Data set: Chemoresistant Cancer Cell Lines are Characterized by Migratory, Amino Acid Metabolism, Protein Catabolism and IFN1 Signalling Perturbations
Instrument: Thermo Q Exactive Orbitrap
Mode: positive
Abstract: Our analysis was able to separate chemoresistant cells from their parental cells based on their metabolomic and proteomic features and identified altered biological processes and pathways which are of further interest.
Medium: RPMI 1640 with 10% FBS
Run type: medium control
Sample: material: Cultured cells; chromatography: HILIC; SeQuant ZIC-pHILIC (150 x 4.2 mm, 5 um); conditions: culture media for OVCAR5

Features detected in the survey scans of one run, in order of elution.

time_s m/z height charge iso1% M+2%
201 306.3005 1.0e6 - - -
201 92.0587 8.4e5 - - -
201 372.3101 8.3e5 - - -
202 356.2353 7.7e5 - - -
203 734.5674 3.0e6 1 58 -
203 834.5985 2.3e6 - - -
203 809.5859 1.6e6 - - -
203 374.2986 1.6e6 - - -
203 409.1793 1.3e6 - - -
204 356.2806 2.7e6 - - -
204 319.2267 2.1e6 - - -
204 729.5889 2.0e6 - - -
204 291.1936 1.9e6 - - -
204 784.5819 1.8e6 - - -
204 732.6093 1.2e6 - - -
204 98.4461 6.0e5 - - -
205 702.5604 2.1e6 - - -
205 85.5043 1.7e6 - - -
205 320.3157 1.7e6 - - -
205 97.5696 1.5e6 - - -
205 339.2894 1.5e6 - - -
205 301.2160 1.4e6 - - -
205 85.6159 7.5e5 - - -
206 271.2268 2.6e6 - - -
206 370.2589 2.2e6 - - -
206 295.2268 1.7e6 - - -
206 675.5422 1.6e6 - - -
206 297.2423 1.6e6 - - -
206 370.3286 1.4e6 - - -
206 351.2538 1.2e6 - - -
207 375.3101 3.1e6 - - -
207 712.5816 2.6e6 - - -
207 787.6018 2.4e6 - - -
207 759.5694 1.8e6 - - -
207 96.8267 1.3e6 - - -
207 393.4889 1.1e6 - - -
207 109.1014 7.5e5 - - -
208 359.1639 3.2e6 - - -
208 387.3621 2.5e6 - - -
208 361.2358 2.0e6 - - -
